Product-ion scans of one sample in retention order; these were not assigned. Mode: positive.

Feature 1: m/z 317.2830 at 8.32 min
MAJOR (>10%):
317.278 300.270 299.271 243.207 235.195 233.227 229.198 218.204 202.171 188.157 175.144 173.134 159.119 149.124 139.111 109.102 93.066
MINOR (<10%):
315.153

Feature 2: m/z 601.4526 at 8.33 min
MAJOR (>10%):
601.461 583.442
MINOR (<10%):
599.445 599.417 583.383 393.335 364.261 361.236 348.228 325.276 312.266 311.251 292.226 287.202 275.162 273.182 259.177 221.187

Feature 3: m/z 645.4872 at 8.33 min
MAJOR (>10%):
643.439 642.438 627.457 375.214 350.265 343.152 330.222 277.137 273.243 255.226 215.167 204.182 193.146 174.136 133.106 132.066 123.075 91.052

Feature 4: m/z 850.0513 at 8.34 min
MAJOR (>10%):
847.574 809.030 808.016 807.973
MINOR (<10%):
750.558 749.536 676.014 635.957 583.983 579.245 451.976 431.948 359.932 318.949 301.229 299.940 248.932 118.082

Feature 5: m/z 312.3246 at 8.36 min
MAJOR (>10%):
312.321
MINOR (<10%):
294.277 275.268 269.241 268.251 253.135 237.221 217.118 185.159 178.168 175.147 155.026 153.126 143.997 111.113 109.104 109.084 99.111

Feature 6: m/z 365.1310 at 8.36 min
MAJOR (>10%):
365.131 363.303 363.202 349.347 347.158 269.214 254.197 251.185 221.189 211.116 159.114 145.095 94.072
MINOR (<10%):
317.287 300.903 286.046 275.148

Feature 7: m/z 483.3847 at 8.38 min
MAJOR (>10%):
483.384 481.367 465.362 464.278 325.232 313.263 211.136 193.204 183.103 165.140 133.111 133.066
MINOR (<10%):
466.425 445.318 351.175 337.278 227.233 173.078

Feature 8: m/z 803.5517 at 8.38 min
MAJOR (>10%):
803.540 801.581 800.645 211.133
MINOR (<10%):
801.514 800.554 799.587 637.489 549.367 521.390 519.299 469.351 448.316 415.246 345.166 227.147 184.068 117.098

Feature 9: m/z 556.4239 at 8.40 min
MAJOR (>10%):
540.458 539.496 539.430 538.492 521.394 308.218 301.268 299.266 299.254 283.233 250.253 238.260 226.212 200.146 183.099 177.160 151.077 149.139

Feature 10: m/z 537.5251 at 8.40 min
MAJOR (>10%):
300.311 299.307 283.284 282.281 281.292
MINOR (<10%):
535.477 535.399 534.400 285.276 266.257 254.250 109.104

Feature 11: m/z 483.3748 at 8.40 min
MAJOR (>10%):
481.353 445.351 347.212 279.123 249.217 236.116 212.141 211.133 199.094 193.121 175.110 147.118 135.120 133.113 129.057 99.044 96.055 95.051

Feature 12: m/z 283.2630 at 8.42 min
MAJOR (>10%):
283.265 245.223 243.223 242.300 238.222 237.224 220.214 219.213 161.129 159.087 155.135 146.972 135.116 126.029 125.134 98.094 97.098 97.068

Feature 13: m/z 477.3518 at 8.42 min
MAJOR (>10%):
477.356 83.085
MINOR (<10%):
475.392 475.337 475.295 448.334 444.297 433.286 417.336 405.326 307.228 305.203 255.220 237.117 184.162 180.095 177.168 173.088

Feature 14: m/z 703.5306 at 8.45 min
MAJOR (>10%):
703.535
MINOR (<10%):
701.536 701.482 701.447 700.512 579.962 427.191 419.277 403.242 311.263 311.138 295.008 281.249 233.155 231.176 141.086 131.075 101.094

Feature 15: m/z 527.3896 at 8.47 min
MAJOR (>10%):
527.395 525.368 508.475 490.475 461.366 428.296 427.313 379.132 367.308 299.262 296.290 280.266 238.258 213.144 211.128 208.101 169.196 117.069

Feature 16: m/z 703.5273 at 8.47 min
MAJOR (>10%):
701.569 701.508 700.517 700.467 615.463 428.371 392.176 367.244 299.052 282.260 244.193 230.140 207.208 184.061 159.119 145.050 113.068 111.035

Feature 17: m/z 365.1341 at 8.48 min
MAJOR (>10%):
365.134 269.104 247.109
MINOR (<10%):
363.278 363.176 349.181 347.219 325.197 325.114 317.201 263.223 238.158 213.117 203.122 201.167 149.021 101.022 91.055

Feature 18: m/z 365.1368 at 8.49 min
MAJOR (>10%):
365.142 363.322 363.213 363.184 345.139 337.201 251.139 231.209 209.132 193.079 149.024 116.970 98.981 84.083
MINOR (<10%):
363.381

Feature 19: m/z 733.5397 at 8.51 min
MAJOR (>10%):
733.532 731.521 233.167 221.148 117.083
MINOR (<10%):
731.431 730.492 437.338 408.368 355.248 343.239 334.262 313.273 291.218 175.115 133.100 115.074 95.084

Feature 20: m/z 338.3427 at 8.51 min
MAJOR (>10%):
336.111 321.315 311.266 303.308 278.149 251.131 251.063 247.242 240.235 228.226 226.209 142.166 139.107 113.089 111.107 109.102 97.057 83.085

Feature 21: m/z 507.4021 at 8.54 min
MAJOR (>10%):
507.409 505.420 505.372 223.133 179.065 166.107 127.034
MINOR (<10%):
313.179 255.253 251.172 219.184 201.157 193.122 178.114 168.082 140.120 123.076 91.055

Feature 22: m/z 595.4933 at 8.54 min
MAJOR (>10%):
593.595 593.451 592.429 580.476 579.474 399.269 354.260 313.157 310.301 282.277 268.172 265.141 221.154 211.125 165.126 121.103 99.077 89.058

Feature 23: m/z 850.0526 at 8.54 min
MAJOR (>10%):
850.046 847.573 810.000 808.990 807.988
MINOR (<10%):
847.645 747.449 676.969 675.956 543.969 489.350 403.966 388.990 365.131 357.941 253.115 217.145 162.093

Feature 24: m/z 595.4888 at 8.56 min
MAJOR (>10%):
595.487 593.473 310.313
MINOR (<10%):
593.590 593.511 593.411 580.481 579.473 353.189 327.344 311.314 309.326 267.077 243.138 229.159 209.128 203.122 179.102

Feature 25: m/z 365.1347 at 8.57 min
MAJOR (>10%):
365.131 363.202 323.241 306.316 303.171 302.047 281.168 167.115 83.086
MINOR (<10%):
363.171 303.293 303.214 175.108 139.032 123.078 110.060

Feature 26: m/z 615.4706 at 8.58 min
MAJOR (>10%):
613.422 612.440 598.454 597.449 427.349 361.245 361.223 333.217 325.277 315.210 311.259 289.217 287.202 274.196 273.205 273.182 259.173 177.107

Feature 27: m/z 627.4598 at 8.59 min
MAJOR (>10%):
627.455 625.938 625.442 610.451 609.455 608.482 529.364 411.346 373.266 311.257 299.204 283.141 273.219 273.178 271.183 245.191 175.138 109.104

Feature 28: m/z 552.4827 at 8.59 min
MAJOR (>10%):
552.489 550.477 549.489 535.441 534.492 534.417 491.438 371.134 314.270 299.241 282.266 280.266 279.256 271.223 266.202 254.246 223.127 95.087

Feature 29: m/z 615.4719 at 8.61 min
MAJOR (>10%):
599.456 598.457 597.469 597.441 327.291 325.285 314.209 311.256 299.263 288.199 287.207 283.262 273.195 259.176 245.202 177.116 125.103 93.070

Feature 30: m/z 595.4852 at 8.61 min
MAJOR (>10%):
593.591 593.519 593.416 592.438 469.367 343.322 310.319 309.320 286.290 285.285 256.261 251.165 207.138 169.104 167.107 127.110 113.070 95.043

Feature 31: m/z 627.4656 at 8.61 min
MAJOR (>10%):
625.450 610.561 610.468 609.463 345.221 339.293 311.253 299.204 282.280 281.183 273.183 272.171 271.172 271.131 254.276 253.159 249.148 164.157

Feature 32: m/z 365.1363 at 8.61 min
MAJOR (>10%):
363.240 363.154 347.337 328.770 327.273 326.335 319.177 307.149 306.092 293.160 229.146 127.119 109.097 98.984 95.075

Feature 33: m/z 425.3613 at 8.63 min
MAJOR (>10%):
423.403 423.365 408.332 407.086 388.372 268.156 258.243 244.215 203.999 185.151 184.191 153.162 137.057 135.117 129.096 124.086 101.060 98.977

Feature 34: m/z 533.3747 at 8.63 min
MAJOR (>10%):
531.377 530.484 495.410 397.387 317.212 308.296 280.268 275.131 254.246 220.108 201.156 191.086 184.133 176.085 115.074 109.103 109.064 95.087

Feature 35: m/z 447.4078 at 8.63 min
MAJOR (>10%):
447.411 430.425 429.455 314.315 255.274 254.123 247.109 245.154 231.218 220.135 195.120 173.132 139.112 139.076 124.134 99.123 95.090 93.070

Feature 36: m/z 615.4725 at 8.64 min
MAJOR (>10%):
615.480 613.462 613.408 599.470 598.474 598.445 597.445 411.349 361.247 347.236 301.225 299.271 299.204 297.243 287.200 283.267 273.188 259.207

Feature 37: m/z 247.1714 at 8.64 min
MAJOR (>10%):
247.169 207.108 206.163 189.111 160.052 124.090
MINOR (<10%):
206.141 169.078

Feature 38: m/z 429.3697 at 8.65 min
MAJOR (>10%):
429.367 427.363 427.335 427.261 395.397 346.175 339.316 324.310 227.242 215.169 205.117 189.133 187.128 177.120 176.106 165.098 123.123 97.072

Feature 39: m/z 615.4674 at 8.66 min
MAJOR (>10%):
615.467 613.481 613.429 612.446 598.456 598.421 597.444 361.198 347.231 325.271 301.211 297.227 283.265 273.187 271.180 227.198 143.080 95.049

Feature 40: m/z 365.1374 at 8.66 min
MAJOR (>10%):
365.142 283.217 109.103 98.992
MINOR (<10%):
363.314 347.164 346.295 326.351 307.170 307.138 305.060 249.128 243.101 241.189 234.081 227.170 163.111 140.116

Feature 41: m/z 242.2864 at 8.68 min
MAJOR (>10%):
242.283 189.091 99.083 99.049
MINOR (<10%):
227.208 227.184

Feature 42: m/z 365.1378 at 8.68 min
MAJOR (>10%):
365.140 321.326 207.139
MINOR (<10%):
363.291 349.226 334.311 309.217 309.016 307.258 305.163 303.299 257.248 248.141 204.185 175.150 151.112 131.068 98.985

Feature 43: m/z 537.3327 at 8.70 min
MAJOR (>10%):
537.331 535.457 282.270
MINOR (<10%):
535.368 522.471 450.279 449.268 337.190 300.284 299.313 283.279 281.276 272.264 255.237 254.236 197.117 189.121 95.050

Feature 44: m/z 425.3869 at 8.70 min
MAJOR (>10%):
423.341 407.353 339.300 245.230 244.219 227.215 226.217 198.185 185.136 148.129
MINOR (<10%):
387.318 336.338 209.186 175.159 170.154 149.128 95.082 95.049

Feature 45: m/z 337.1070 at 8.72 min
MAJOR (>10%):
337.104 335.189 212.206
MINOR (<10%):
335.263 318.200 298.310 293.171 223.236 209.072 195.174 170.160 169.075 141.170 128.070 123.038 114.091 111.119 109.099

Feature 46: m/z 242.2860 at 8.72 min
MAJOR (>10%):
225.032 198.193 185.127 127.070 121.098 107.084

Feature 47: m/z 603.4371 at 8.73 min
MAJOR (>10%):
603.429 601.454 586.420 585.444 347.218 336.319 314.277 313.251 302.226 301.213 299.262 288.219 287.220 287.191 274.195 273.180 255.165 175.151

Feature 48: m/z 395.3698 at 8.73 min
MAJOR (>10%):
395.369 377.280 310.340 291.120 287.285 227.202 225.116 221.145 203.137 181.195 173.140 171.113 167.062 163.144 159.125 131.079 97.107 93.073

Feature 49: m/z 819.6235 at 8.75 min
MAJOR (>10%):
819.622 817.592
MINOR (<10%):
815.588 815.543 563.370 537.303 509.292 407.291 365.258 333.252 307.157 259.140 239.142 232.081 175.138 173.152 111.062 107.087

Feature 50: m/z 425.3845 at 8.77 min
MAJOR (>10%):
425.381 423.410 423.372 423.344 423.223 408.377 407.357 335.315 298.262 283.235 260.252 217.197 191.181 163.149 161.130 155.139 151.152 95.089

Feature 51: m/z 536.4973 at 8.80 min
MAJOR (>10%):
534.430 328.319 305.278 301.304 301.281 300.310 300.280 299.290 283.273 282.286 280.269 254.227 251.032 223.089 150.118 149.129 135.115 96.049

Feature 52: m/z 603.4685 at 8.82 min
MAJOR (>10%):
603.468 601.467 585.434 541.444 415.363 348.223 347.221 317.175 314.281 313.271 274.195 273.185 243.168 234.185 231.202 185.140 173.149 107.081

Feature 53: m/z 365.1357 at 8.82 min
MAJOR (>10%):
363.218 348.320 347.288 345.242 339.144 327.257 309.161 293.128 289.183 287.162 231.083 219.096 205.082 203.116 195.116 139.114 118.061 87.040

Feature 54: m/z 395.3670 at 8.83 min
MAJOR (>10%):
393.325 337.138 255.121 239.237 211.129 199.168 185.081 181.193 171.110 159.121 155.173 153.128 153.083 152.100 133.099 111.081 111.041 95.086

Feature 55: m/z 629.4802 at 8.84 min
MAJOR (>10%):
627.499 627.436 621.471 613.477 612.477 611.474 375.264 347.224 340.299 339.295 339.194 311.265 301.216 273.187 269.246 259.217 241.185 203.121

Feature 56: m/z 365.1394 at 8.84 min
MAJOR (>10%):
365.144 363.145 347.224 327.227 313.177 249.137 247.135 234.147 222.065 215.129 205.139 205.110 159.131 155.113 133.079 98.989
MINOR (<10%):
183.104 125.091

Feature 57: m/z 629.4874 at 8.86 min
MAJOR (>10%):
629.492 613.483 612.484 611.480 347.229 339.287 311.265 301.224 274.190 273.191
MINOR (<10%):
375.252 348.234 340.298 302.222 275.180 269.247 265.259 95.084

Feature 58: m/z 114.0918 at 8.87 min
MAJOR (>10%):
114.095 114.071 114.039

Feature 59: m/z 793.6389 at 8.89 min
MAJOR (>10%):
291.222 289.235 233.176 175.126 146.124 145.121 117.091
MINOR (<10%):
407.314 407.281 234.185 218.182 217.188 195.135 173.123 147.127 118.091 115.087 101.097

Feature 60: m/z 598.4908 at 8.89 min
MAJOR (>10%):
598.493 523.384 488.338 349.258 309.272 291.215 282.256 281.252 233.175 214.162 185.138 175.164 175.139 174.158 173.155 137.140 117.091 115.115

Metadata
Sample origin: Homo sapiens
Acquired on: maXis
Preparation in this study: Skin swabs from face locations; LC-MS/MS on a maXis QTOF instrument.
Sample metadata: treatment: Colgate facial cleanser; time: day 1, 8 hours after first use; material: facial skin swab
Data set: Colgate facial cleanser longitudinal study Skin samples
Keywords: Facial cleanser, skin, temporal
